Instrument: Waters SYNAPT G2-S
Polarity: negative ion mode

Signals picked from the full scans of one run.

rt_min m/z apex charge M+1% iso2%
1.55 171.066 1.4e3 - - -
1.55 519.096 1.4e3 - - -
1.55 305.052 1.1e3 - - -
1.55 276.108 8.9e2 - - -
1.55 266.095 6.4e2 - - -
1.55 465.111 6.2e2 - - -
1.55 287.091 5.2e2 - - -
1.55 454.190 5.2e2 - - -
1.55 541.080 3.6e2 - - -
1.57 120.012 2.9e3 - - -
1.57 289.055 2.1e3 - - -
1.57 145.098 1.4e3 - - -
1.57 186.076 1.1e3 - - -
1.57 397.006 9.8e2 - - -
1.57 327.128 8.0e2 - - -
1.57 262.003 5.9e2 - - -
1.57 310.058 4.0e2 - - -
1.57 499.062 4.0e2 - - -
1.57 273.986 2.9e2 - - -
1.57 433.094 2.6e2 - - -
1.59 271.989 2.3e3 - - -
1.59 121.030 2.2e3 - - -
1.59 227.055 8.8e2 - - -
1.59 261.006 7.6e2 - - -
1.59 272.991 7.6e2 - - -
1.59 275.022 7.1e2 - - -
1.59 230.012 7.0e2 - - -
1.59 300.117 4.9e2 - - -
1.59 335.042 3.9e2 - - -
1.60 280.972 1.7e3 - - -
1.60 253.037 1.6e3 - - -
1.60 172.061 1.6e3 - - -
1.60 354.081 1.4e3 - - -
1.60 493.080 1.4e3 - - -
1.60 187.006 1.1e3 - - -
1.60 215.001 9.0e2 - - -
1.60 128.072 7.2e2 - - -
1.60 492.071 7.1e2 - - -
1.60 177.010 7.1e2 - - -
1.60 290.032 6.5e2 - - -
1.62 277.001 2.2e3 - - -
1.62 243.050 1.5e3 - - -
1.62 155.071 9.7e2 - - -
1.62 291.032 8.2e2 - - -
1.62 135.029 6.5e2 - - -
1.62 135.045 4.7e2 - - -
1.62 368.097 4.6e2 - - -
1.62 351.055 4.2e2 - - -
1.62 274.037 3.8e2 - - -
1.62 240.017 3.5e2 - - -
1.62 233.066 3.4e2 - - -
1.62 453.083 2.8e2 - - -
1.64 160.061 2.9e3 - - -
1.64 224.055 2.8e3 - - -
1.64 244.082 2.3e3 - - -
1.64 184.061 1.5e3 - - -
1.64 418.125 1.2e3 - - -
1.64 292.048 1.2e3 - - -
1.64 178.052 9.4e2 - - -
1.64 216.033 7.0e2 - - -
1.64 307.988 6.4e2 - - -
1.64 245.024 5.8e2 - - -
1.64 231.993 3.9e2 - - -
1.65 253.083 2.5e3 - - -
1.65 219.999 2.0e3 - - -
1.65 357.117 1.4e3 - - -
1.65 232.082 1.4e3 - - -
1.65 302.081 1.4e3 - - -
1.65 239.067 1.2e3 - - -
1.65 320.090 1.2e3 - - -
1.65 220.993 1.1e3 - - -
1.65 311.123 1.1e3 - - -
1.65 375.126 7.4e2 - - -
1.65 179.056 6.2e2 - - -
1.65 291.070 5.7e2 - - -
1.65 195.031 4.1e2 - - -
1.65 203.056 3.8e2 - - -
1.65 266.065 3.5e2 - - -
1.68 145.014 2.9e3 - - -
1.68 288.119 2.7e3 - - -
1.68 213.040 2.5e3 - - -
1.68 329.050 1.9e3 - - -
1.68 245.060 1.7e3 - - -
1.68 143.035 1.7e3 - - -
1.68 353.107 1.6e3 - - -
1.68 250.075 1.6e3 - - -
1.68 452.080 1.4e3 - - -
1.68 299.123 1.3e3 - - -
1.68 273.061 1.1e3 - - -
1.68 582.247 1.1e3 - - -
1.68 200.056 8.6e2 - - -
1.68 226.072 8.1e2 - - -
1.68 285.108 5.9e2 - - -
1.68 193.016 5.2e2 - - -
1.68 382.115 5.2e2 - - -
1.68 254.982 4.0e2 - - -
1.70 435.075 3.2e3 - - -
1.70 159.030 3.1e3 - - -
1.70 347.144 2.4e3 - - -
1.70 373.112 2.2e3 - - -
1.70 349.108 1.3e3 - - -
1.70 257.077 1.1e3 - - -
1.70 379.031 8.4e2 - - -
1.70 437.073 7.8e2 - - -
1.70 266.033 7.5e2 - - -
1.70 199.061 5.8e2 - - -
1.70 505.082 5.6e2 - - -
1.70 333.078 5.6e2 - - -
1.70 279.018 4.3e2 - - -
1.70 332.097 4.3e2 - - -
1.70 185.045 4.0e2 - - -
1.72 415.085 3.1e3 - - -
1.72 342.081 2.8e3 - - -
1.72 479.079 2.6e3 1 25 -
1.72 267.053 1.7e3 - - -
1.72 247.082 1.3e3 - - -
1.72 375.089 1.1e3 - - -
1.72 380.099 8.3e2 - - -
1.72 248.059 8.2e2 - - -
1.72 356.060 6.6e2 - - -
1.72 249.096 6.2e2 - - -
1.72 328.112 5.9e2 - - -
1.72 323.095 5.8e2 - - -
1.72 451.133 3.4e2 - - -
1.73 115.040 3.2e3 - - -
1.73 339.073 3.2e3 - - -
1.73 191.056 2.7e3 - - -
1.73 384.090 2.5e3 - - -
1.73 230.012 2.4e3 - - -
1.73 291.017 2.2e3 - - -
1.73 202.072 2.1e3 - - -
1.73 129.055 2.1e3 - - -
1.73 227.067 2.0e3 - - -
1.73 409.042 1.9e3 - - -
1.73 246.097 1.6e3 - - -
1.73 283.042 1.4e3 - - -
1.73 505.116 1.3e3 - - -
1.73 256.081 1.1e3 - - -
1.73 289.139 1.1e3 - - -
1.73 187.061 1.1e3 - - -
1.73 398.107 9.0e2 - - -
1.73 257.067 7.9e2 - - -
1.73 192.981 7.3e2 - - -
1.73 312.071 7.2e2 - - -
1.73 352.066 6.8e2 - - -
1.73 445.096 6.6e2 - - -
1.73 535.126 6.1e2 - - -
1.73 307.102 5.6e2 - - -
1.73 111.045 4.1e2 - - -
1.73 260.076 3.8e2 - - -
1.75 324.093 2.9e3 - - -
1.75 341.087 2.7e3 - - -
1.75 289.055 2.5e3 - - -
1.75 245.113 2.4e3 - - -
1.75 157.014 1.9e3 - - -
1.75 292.048 1.4e3 - - -
1.75 246.007 1.4e3 - - -
1.75 466.095 1.1e3 - - -
1.75 271.044 9.3e2 - - -
1.75 435.106 5.9e2 - - -
1.75 101.061 5.8e2 - - -
1.75 579.150 5.1e2 - - -
1.77 183.066 3.1e3 - - -
1.77 425.072 2.9e3 - - -
1.77 276.054 2.9e3 - - -
1.77 320.079 2.3e3 1 23 -
1.77 305.044 1.9e3 - - -
1.77 218.012 1.9e3 - - -
1.77 273.108 1.7e3 - - -
1.77 341.145 1.4e3 - - -
1.77 331.102 1.4e3 - - -
1.77 377.107 1.4e3 - - -
1.77 169.050 4.8e2 - - -
1.79 605.130 3.2e3 - - -
1.79 383.100 3.0e3 - - -
1.79 162.023 2.7e3 - - -
1.79 345.081 2.3e3 - - -
1.79 258.006 2.1e3 - - -
1.79 323.133 2.0e3 - - -
1.79 198.077 1.8e3 - - -
1.79 563.157 1.8e3 - - -
1.79 232.027 1.8e3 - - -
1.79 319.061 1.8e3 - - -
1.79 141.019 1.6e3 - - -
1.79 243.991 1.3e3 - - -
1.79 365.052 1.3e3 - - -
1.79 429.101 1.3e3 - - -
1.79 351.127 1.2e3 - - -
1.79 262.038 9.2e2 - - -
1.79 155.035 4.5e2 - - -
1.80 290.033 3.2e3 - - -
1.80 343.102 2.9e3 - - -
1.80 287.075 2.5e3 - - -
1.80 143.035 2.5e3 - - -
1.80 403.123 2.5e3 - - -
1.80 266.070 2.3e3 - - -
1.80 310.096 2.0e3 - - -
1.80 253.119 1.9e3 - - -
1.80 175.061 1.7e3 - - -
1.80 359.059 1.5e3 - - -
